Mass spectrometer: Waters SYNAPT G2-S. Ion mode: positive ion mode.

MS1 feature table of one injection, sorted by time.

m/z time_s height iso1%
128.071 246 9.9e2 14
144.367 246 8.0e2 -
144.335 246 6.9e2 -
144.351 246 6.8e2 -
134.060 246 6.6e2 -
238.093 246 5.9e2 -
227.070 246 5.7e2 -
199.075 246 5.5e2 -
186.075 246 4.9e2 -
144.210 246 4.6e2 -
256.048 247 9.0e2 -
184.108 247 6.6e2 -
144.418 247 6.2e2 -
220.081 247 4.5e2 -
152.057 248 1.1e3 -
203.123 248 6.3e2 -
144.386 248 5.9e2 -
144.409 248 4.8e2 -
102.055 249 1.8e3 -
261.180 249 1.8e3 18
136.039 249 9.0e2 -
144.391 249 7.7e2 -
144.428 249 4.5e2 -
380.133 250 8.5e2 -
279.133 251 1.9e3 22
210.113 251 6.3e2 -
144.373 251 6.3e2 -
265.118 251 6.1e2 -
203.082 251 4.9e2 -
140.039 251 4.7e2 -
126.055 251 4.7e2 -
176.070 251 4.4e2 -
241.085 252 1.8e3 22
162.055 252 1.7e3 17
165.055 252 1.7e3 14
189.124 252 1.0e3 -
172.097 252 8.6e2 -
130.087 252 8.1e2 -
452.153 252 7.6e2 -
156.102 252 6.8e2 -
527.049 252 6.3e2 -
242.099 252 5.9e2 -
140.036 252 5.5e2 -
178.087 252 5.4e2 -
136.076 252 5.3e2 -
149.059 252 5.1e2 -
165.091 252 4.9e2 -
153.066 252 4.9e2 -
286.139 252 4.5e2 -
191.143 252 4.4e2 -
179.070 252 4.4e2 -
112.076 253 2.2e3 -
184.097 253 2.2e3 -
231.134 253 1.0e3 -
243.133 253 8.5e2 -
417.116 253 8.4e2 -
269.149 253 7.6e2 -
132.065 253 7.6e2 -
213.123 253 6.5e2 -
107.049 253 6.3e2 -
414.003 253 5.9e2 -
133.031 253 5.8e2 -
259.165 253 4.5e2 -
158.129 253 4.4e2 -
209.117 253 4.4e2 -
183.044 253 4.4e2 -
171.076 254 2.0e3 13
138.022 254 9.1e2 -
125.071 254 9.0e2 -
144.065 254 8.9e2 -
199.107 254 6.6e2 -
285.102 254 6.5e2 -
382.150 254 6.1e2 -
350.122 254 6.0e2 -
261.144 254 5.8e2 -
227.101 254 5.4e2 -
207.137 254 4.9e2 -
240.108 255 2.0e3 14
196.082 255 9.5e2 -
417.119 255 7.9e2 -
222.098 255 6.1e2 -
132.138 255 5.8e2 -
152.035 255 4.6e2 -
148.097 256 8.1e2 -
175.108 256 6.6e2 -
195.137 256 6.3e2 -
273.007 256 5.8e2 -
175.148 256 5.5e2 -
378.084 256 4.9e2 -
171.113 256 4.9e2 -
150.057 257 1.1e3 -
129.055 257 1.1e3 -
447.091 257 9.6e2 33
152.071 257 7.6e2 -
149.096 257 6.9e2 -
154.050 257 6.4e2 -
123.044 257 6.2e2 -
158.081 257 5.8e2 -
192.032 257 5.7e2 -
612.181 257 5.1e2 -
775.063 257 4.6e2 -
271.059 258 2.2e3 26
437.102 258 8.8e2 -
217.118 258 8.6e2 -
139.050 258 8.5e2 -
181.133 258 8.4e2 -
188.091 258 8.1e2 -
124.076 258 8.0e2 -
228.097 258 7.1e2 -
187.074 258 7.0e2 -
562.115 258 6.9e2 -
153.139 258 6.1e2 -
433.110 258 5.5e2 -
844.121 258 4.4e2 63
245.150 258 4.4e2 -
281.047 258 4.4e2 -
116.107 260 1.8e3 -
206.102 260 1.7e3 -
209.128 260 1.1e3 -
210.043 260 6.3e2 -
165.102 260 6.0e2 -
656.086 260 5.2e2 -
183.113 261 2.2e3 -
751.592 261 1.4e3 65
814.099 261 1.2e3 58
689.086 261 1.1e3 60
240.159 261 8.2e2 -
156.032 261 7.8e2 -
223.143 261 6.9e2 -
310.128 261 6.6e2 -
626.579 261 6.5e2 -
180.102 261 5.6e2 -
224.113 261 5.5e2 -
406.060 261 4.5e2 -
243.112 261 4.5e2 -
610.182 262 9.5e2 -
157.098 262 7.4e2 -
558.126 262 5.0e2 -
128.018 263 1.8e3 -
100.076 263 1.5e3 -
398.031 263 8.4e2 -
433.112 263 7.6e2 22
159.120 263 6.3e2 -
332.133 264 1.6e3 -
523.045 264 8.1e2 -
225.123 264 6.2e2 -
539.021 264 4.7e2 -
218.138 265 1.2e3 -
240.268 265 8.0e2 -
171.079 265 6.1e2 -
789.052 265 5.3e2 -
274.118 266 1.4e3 -
120.101 266 7.7e2 -
407.091 266 6.6e2 -
110.060 266 6.2e2 -
414.006 266 5.3e2 -
273.018 266 5.2e2 -
288.985 266 4.4e2 -
486.501 267 1.0e3 -
258.083 267 7.5e2 -
148.004 267 4.5e2 -
514.532 268 1.9e3 -
772.231 268 4.9e2 73
211.107 269 2.1e3 -
114.091 269 1.3e3 -
168.150 269 1.1e3 -
326.086 269 7.1e2 -
268.298 269 7.0e2 -
209.116 269 4.5e2 -
346.222 270 1.8e3 13
684.200 270 1.1e3 -
148.097 270 1.0e3 -
228.171 270 7.9e2 -
139.049 270 5.6e2 -
487.505 270 5.2e2 -
211.142 270 4.5e2 -
215.117 270 4.4e2 -
458.470 271 1.5e3 40
273.075 271 1.3e3 32
758.218 271 1.2e3 -
303.070 271 9.3e2 -
832.234 271 6.9e2 -
254.147 271 6.0e2 -
305.184 271 5.2e2 -
260.148 272 1.7e3 19
325.052 272 1.1e3 -
206.117 272 1.0e3 -
284.330 272 8.3e2 -
550.626 272 4.7e2 55
283.122 272 4.6e2 -
149.022 272 4.5e2 -
515.536 273 7.4e2 -
362.367 273 7.2e2 -
100.075 273 4.4e2 -
685.201 274 8.8e2 62
759.219 274 7.6e2 -
226.143 274 5.6e2 -
187.122 274 5.2e2 -
174.112 276 1.8e3 -
133.076 276 1.4e3 16
